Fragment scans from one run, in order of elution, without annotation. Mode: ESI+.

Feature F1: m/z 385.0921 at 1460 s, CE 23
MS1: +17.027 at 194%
> 50 %	385.092
15–50 %	96.903,170.966
4–15 %	50.054,63.918

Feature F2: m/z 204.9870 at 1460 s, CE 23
> 50 %	204.987
15–50 %	88.978

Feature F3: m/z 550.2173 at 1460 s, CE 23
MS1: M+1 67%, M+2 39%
> 50 %	63.058,63.977,249.027,341.389,406.675

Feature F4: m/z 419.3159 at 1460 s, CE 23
> 50 %	125.976,132.138,226.764,244.269,260.896,327.726,391.846

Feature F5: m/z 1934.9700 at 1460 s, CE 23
> 50 %	157.119,214.356,289.772,339.859,351.710,389.865,423.743,479.460,489.144,507.133,1164.063,1406.187

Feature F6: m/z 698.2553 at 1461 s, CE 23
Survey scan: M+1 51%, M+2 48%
> 50 %	196.159,210.173,221.085,225.042,239.095,295.102,369.121,374.028,388.979,429.493,555.412
15–50 %	177.928

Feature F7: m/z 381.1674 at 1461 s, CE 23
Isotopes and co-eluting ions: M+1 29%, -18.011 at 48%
> 50 %	381.167
4–15 %	106.898,152.963,286.874

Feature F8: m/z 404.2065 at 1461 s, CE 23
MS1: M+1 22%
> 50 %	103.090,235.266,290.099,339.384

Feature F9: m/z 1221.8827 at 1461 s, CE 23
> 50 %	228.937,244.774,267.855,275.163,520.137,927.692

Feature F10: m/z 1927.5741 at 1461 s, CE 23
> 50 %	293.797,364.867,368.592,421.122,500.067,508.833,1698.424

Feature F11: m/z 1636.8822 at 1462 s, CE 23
> 50 %	187.238,198.218,241.702,252.350,278.986,289.597,304.257,674.927,779.174

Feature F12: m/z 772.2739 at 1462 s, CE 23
> 50 %	91.104,135.057,239.095,246.013,251.952,334.855,408.350,521.569,703.850

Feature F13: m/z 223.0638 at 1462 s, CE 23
> 50 %	223.064
15–50 %	215.996
4–15 %	116.138

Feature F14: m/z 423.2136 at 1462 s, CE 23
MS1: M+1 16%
> 50 %	138.940,143.875,163.115,178.024

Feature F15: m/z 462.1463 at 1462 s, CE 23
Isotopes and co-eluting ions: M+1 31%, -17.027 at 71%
> 50 %	146.832,183.958,373.025,426.202

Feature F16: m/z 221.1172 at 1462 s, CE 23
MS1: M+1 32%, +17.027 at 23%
> 50 %	221.117
15–50 %	90.977
4–15 %	63.900,71.974,115.849,139.876,199.844

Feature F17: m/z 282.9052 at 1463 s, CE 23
> 50 %	203.086
15–50 %	174.065

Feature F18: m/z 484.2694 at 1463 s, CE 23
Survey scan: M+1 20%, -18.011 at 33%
> 50 %	120.874,346.794,412.248,484.273

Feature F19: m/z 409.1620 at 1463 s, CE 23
> 50 %	409.162
15–50 %	70.949,88.978,99.884,174.810

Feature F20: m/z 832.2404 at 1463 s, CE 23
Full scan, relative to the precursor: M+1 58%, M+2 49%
> 50 %	355.070
15–50 %	299.061,429.092
4–15 %	112.884,142.094,186.145,261.880,281.051,306.055,340.716,359.029,745.446

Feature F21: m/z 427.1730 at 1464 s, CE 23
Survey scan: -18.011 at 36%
> 50 %	427.172
15–50 %	65.981,70.072,103.143,167.158,238.770

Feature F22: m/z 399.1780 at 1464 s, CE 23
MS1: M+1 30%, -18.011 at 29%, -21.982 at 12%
> 50 %	399.178
≤ 4 %	132.036,141.952,142.981,200.120,206.960,228.842

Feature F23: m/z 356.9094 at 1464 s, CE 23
> 50 %	91.058,123.015,168.810,251.856,285.011,285.332

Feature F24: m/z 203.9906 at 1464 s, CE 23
> 50 %	203.991
15–50 %	48.052

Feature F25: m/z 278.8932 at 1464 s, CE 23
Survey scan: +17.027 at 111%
> 50 %	56.000,82.877,149.868,154.937,188.232,272.339

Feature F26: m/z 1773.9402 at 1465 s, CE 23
> 50 %	176.560,232.377,246.542,518.591,588.848,725.485

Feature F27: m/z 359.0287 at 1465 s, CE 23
> 50 %	64.004,64.071,112.061,180.868,339.393

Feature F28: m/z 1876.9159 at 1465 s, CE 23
> 50 %	173.482,212.008,218.756,229.603,283.397,356.030,402.219,423.817,571.900,737.252,790.395,880.106,1158.073,1816.426

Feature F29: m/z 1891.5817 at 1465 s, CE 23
> 50 %	157.405,190.177,216.154,262.254,269.190,313.389,762.925,1048.241

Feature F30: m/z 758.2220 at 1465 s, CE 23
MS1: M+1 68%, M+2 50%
> 50 %	299.062,429.089,503.108
15–50 %	239.095,281.051,355.070,359.029,415.037
4–15 %	149.045,202.089,221.085,295.104,341.018,758.229

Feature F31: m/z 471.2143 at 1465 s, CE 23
> 50 %	471.215
15–50 %	103.855,140.026,254.278,326.216,453.770

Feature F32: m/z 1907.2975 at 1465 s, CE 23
> 50 %	291.573,333.658,486.016,514.987,675.347,810.361,864.611,930.807,1513.214

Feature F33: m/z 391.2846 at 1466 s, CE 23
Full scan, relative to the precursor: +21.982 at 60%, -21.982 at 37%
> 50 %	102.982,181.072,249.874,277.269

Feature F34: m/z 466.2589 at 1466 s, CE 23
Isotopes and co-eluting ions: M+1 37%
> 50 %	51.086,52.372,74.682,80.303,80.484,87.416,88.050,201.389

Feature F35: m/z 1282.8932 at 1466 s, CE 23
> 50 %	299.985,356.256,577.844,599.369,992.557,993.498,1069.631

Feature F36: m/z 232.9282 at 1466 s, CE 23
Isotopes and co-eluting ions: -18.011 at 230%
> 50 %	51.286,51.573,60.216,64.408,103.429,144.229,161.545

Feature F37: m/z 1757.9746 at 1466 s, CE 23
> 50 %	174.504,180.789,215.217,263.484,722.310,866.675

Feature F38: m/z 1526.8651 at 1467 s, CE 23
> 50 %	289.054,355.908,634.093,637.833,823.390,1077.242,1093.241

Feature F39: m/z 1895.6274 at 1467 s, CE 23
> 50 %	156.772,174.213,209.620,231.264,249.468,254.377,317.926,434.148,456.603,500.608,733.482,1205.892,1548.182

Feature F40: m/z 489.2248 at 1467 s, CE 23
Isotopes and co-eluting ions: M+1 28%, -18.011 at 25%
> 50 %	489.225
4–15 %	53.680,57.198,97.393,166.368,207.394,269.409,308.600,323.438

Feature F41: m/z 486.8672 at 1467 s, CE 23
> 50 %	82.996,98.929,365.889,384.454

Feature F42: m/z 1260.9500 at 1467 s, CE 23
> 50 %	180.829,207.770,233.881,319.847,332.348,379.024,445.951,544.116,594.948,604.827,845.253,967.037,1209.047,1236.382

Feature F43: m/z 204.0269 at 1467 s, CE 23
> 50 %	204.027
15–50 %	187.214

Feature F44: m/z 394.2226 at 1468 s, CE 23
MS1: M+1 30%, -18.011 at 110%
> 50 %	95.978,133.870,247.256,377.000

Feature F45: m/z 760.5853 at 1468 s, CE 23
> 50 %	299.061,300.063,505.105
15–50 %	221.085,239.095,281.052,301.059,355.070,357.069,361.027,417.035,429.089,430.092,431.088

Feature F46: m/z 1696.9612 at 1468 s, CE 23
> 50 %	172.759,394.027,528.219,545.630,738.622,744.129,1494.479

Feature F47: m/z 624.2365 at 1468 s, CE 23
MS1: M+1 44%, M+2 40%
> 50 %	73.000,88.978,103.847,119.147,146.906,248.212,248.809,295.103

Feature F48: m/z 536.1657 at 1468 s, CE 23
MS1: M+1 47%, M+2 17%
> 50 %	299.063
15–50 %	62.926,102.889,252.801,281.051,391.785,415.035,432.973

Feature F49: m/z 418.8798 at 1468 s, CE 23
> 50 %	50.238,51.865,51.930,72.449,108.735,109.352,135.716,152.235,158.852,163.523,168.204,203.380,220.419,286.420

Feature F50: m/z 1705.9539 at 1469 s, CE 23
> 50 %	152.185,185.492,195.577,235.014,295.317,317.091,399.614,493.537,610.769,622.411,1240.330

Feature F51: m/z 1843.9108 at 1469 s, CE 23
> 50 %	152.797,171.852,179.114,234.056,251.278,395.149

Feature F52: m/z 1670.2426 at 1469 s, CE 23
> 50 %	157.061,175.283,186.932,197.682,417.912,517.577,541.771,602.258,831.080

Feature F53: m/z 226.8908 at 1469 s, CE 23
> 50 %	54.154,72.547,73.694,90.977,109.920,114.713,143.517,165.537,172.113

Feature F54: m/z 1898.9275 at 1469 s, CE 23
> 50 %	361.146,416.247,497.604,606.681,639.520,1428.836,1641.581

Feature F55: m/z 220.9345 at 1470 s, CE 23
> 50 %	90.977
15–50 %	103.870,118.003

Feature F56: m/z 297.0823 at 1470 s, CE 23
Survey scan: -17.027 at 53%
> 50 %	67.083,202.066
15–50 %	63.975

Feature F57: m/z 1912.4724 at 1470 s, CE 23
> 50 %	156.469,167.374,193.357,230.679,271.445,1153.011,1371.447,1412.183,1606.504,1786.402,1868.453

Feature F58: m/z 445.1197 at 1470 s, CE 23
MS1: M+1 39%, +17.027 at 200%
> 50 %	176.174,359.028,378.298,386.820

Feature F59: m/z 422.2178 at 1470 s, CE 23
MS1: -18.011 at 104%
> 50 %	63.992,79.925,146.955,171.805,191.776,192.203,222.255,241.235,274.067,309.261,349.908

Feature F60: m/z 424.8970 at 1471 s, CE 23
> 50 %	74.081,79.074,198.987,292.949,323.928,340.363,361.395

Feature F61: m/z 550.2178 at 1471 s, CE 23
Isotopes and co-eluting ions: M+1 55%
> 50 %	61.236,76.336,119.809,124.067,133.452,187.526,211.681,232.494,402.587

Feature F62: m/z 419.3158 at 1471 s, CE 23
> 50 %	64.889,69.993,88.978,89.967,131.853,180.026,333.945,346.886,350.891

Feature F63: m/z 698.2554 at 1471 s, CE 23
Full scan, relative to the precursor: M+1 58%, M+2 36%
> 50 %	130.950,295.103,320.970,369.123,396.977,502.899,604.360

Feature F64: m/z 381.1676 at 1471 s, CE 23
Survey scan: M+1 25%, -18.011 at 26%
> 50 %	381.167
4–15 %	96.057,201.070,326.067

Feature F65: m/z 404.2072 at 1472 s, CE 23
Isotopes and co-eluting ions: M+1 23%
> 50 %	60.891,85.020,202.871,222.231

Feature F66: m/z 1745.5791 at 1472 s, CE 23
> 50 %	150.082,176.760,301.400,538.515,628.117,734.066,1297.444

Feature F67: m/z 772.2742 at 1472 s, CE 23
> 50 %	190.942,196.132,202.089,536.125,630.260,655.745

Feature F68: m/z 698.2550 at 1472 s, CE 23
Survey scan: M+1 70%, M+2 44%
> 50 %	88.978,141.109,198.224,241.229,310.736,318.780,407.360

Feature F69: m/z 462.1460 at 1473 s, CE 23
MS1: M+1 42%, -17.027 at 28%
> 50 %	73.898,126.924,239.060,386.095

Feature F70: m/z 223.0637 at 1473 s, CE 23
> 50 %	223.064
15–50 %	162.093,202.089
4–15 %	74.888,200.105

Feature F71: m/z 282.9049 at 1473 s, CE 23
> 50 %	162.025,252.091

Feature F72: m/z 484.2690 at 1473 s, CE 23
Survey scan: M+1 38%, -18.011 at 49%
> 50 %	484.274
15–50 %	117.056,136.088,138.068,140.849,183.009,218.839,333.216,473.402

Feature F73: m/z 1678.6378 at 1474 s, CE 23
> 50 %	205.009,216.260,233.375,251.485,405.192,469.584,737.890,1465.092

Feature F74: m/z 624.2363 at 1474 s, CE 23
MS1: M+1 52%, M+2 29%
> 50 %	83.007,88.979,239.880,258.781,331.187,357.705,390.651,443.271,453.046,536.349

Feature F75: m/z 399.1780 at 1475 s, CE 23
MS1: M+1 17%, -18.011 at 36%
> 50 %	399.177
≤ 4 %	75.053,76.101,150.858,187.064,363.129,373.681

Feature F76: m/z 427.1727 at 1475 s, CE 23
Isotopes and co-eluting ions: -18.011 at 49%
> 50 %	427.172
15–50 %	147.857,259.902,336.694
4–15 %	333.161

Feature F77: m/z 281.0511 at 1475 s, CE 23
> 50 %	281.051
15–50 %	51.590,63.352,89.217,89.329,99.468,125.392,197.951

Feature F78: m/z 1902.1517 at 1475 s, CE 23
> 50 %	151.284,195.637,245.518,246.021,357.701,365.003,422.401,475.515,538.135,735.294,1001.094,1224.374,1225.839

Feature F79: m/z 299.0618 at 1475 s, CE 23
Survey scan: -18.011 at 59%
> 50 %	281.048,299.062
15–50 %	63.990,159.063,176.926

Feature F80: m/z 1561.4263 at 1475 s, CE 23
> 50 %	201.117,226.698,276.070,276.172,277.941,786.986,848.192

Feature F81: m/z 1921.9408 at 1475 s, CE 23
> 50 %	153.629,232.083,357.252,409.965,448.596,620.958,895.098,935.359,1003.319,1057.284,1156.223,1377.255,1441.377,1791.010

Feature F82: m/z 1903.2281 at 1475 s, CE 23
> 50 %	173.650,208.496,369.664,591.005,714.307,749.360,888.638

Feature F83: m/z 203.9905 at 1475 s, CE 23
> 50 %	203.991
4–15 %	82.873,105.956,160.911

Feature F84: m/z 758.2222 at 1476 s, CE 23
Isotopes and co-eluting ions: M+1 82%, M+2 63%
> 50 %	299.062,429.089,503.107
15–50 %	221.085,239.095,281.051,355.070,359.028,415.037
4–15 %	149.045,167.056,225.043,295.103,341.019

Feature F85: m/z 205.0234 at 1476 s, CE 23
> 50 %	205.023
4–15 %	72.895,138.142,156.017,180.863

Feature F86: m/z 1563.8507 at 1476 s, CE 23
> 50 %	252.720,515.787,521.402,547.526,609.608,718.625,763.840,1389.340

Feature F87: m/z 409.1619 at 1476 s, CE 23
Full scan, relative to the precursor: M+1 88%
> 50 %	409.161
15–50 %	79.995,200.147,273.033,299.225

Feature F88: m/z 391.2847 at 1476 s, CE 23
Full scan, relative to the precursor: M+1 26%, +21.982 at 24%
> 50 %	51.120,57.912,101.303,111.908,157.218,200.641,367.365

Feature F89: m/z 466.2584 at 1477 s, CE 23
> 50 %	71.956,185.150,284.713,363.882,455.824

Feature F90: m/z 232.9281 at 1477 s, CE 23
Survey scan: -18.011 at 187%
> 50 %	203.085
15–50 %	62.043,63.898,87.942,88.978,188.113,202.066,232.929

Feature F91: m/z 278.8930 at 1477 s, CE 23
> 50 %	80.994,158.841,181.055

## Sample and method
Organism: Homo sapiens
Acquired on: Thermo Orbitrap Exploris 240
Preparation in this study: Cells washed with PBS, scraped in cold 50% methanol, lipids extracted twice with chloroform, dried, resuspended in methanol:chloroform:isopropanol 1:1:1; reverse-phase C18 UHPLC, Orbitrap Exploris 240, positive mode, full scan with dd-MS2.
This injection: strain: HFF-hTERT fibroblasts; treatment: mock infection; time: 24 hours post infection; material: cultured fibroblast cells; infection status: Uninfected
Project: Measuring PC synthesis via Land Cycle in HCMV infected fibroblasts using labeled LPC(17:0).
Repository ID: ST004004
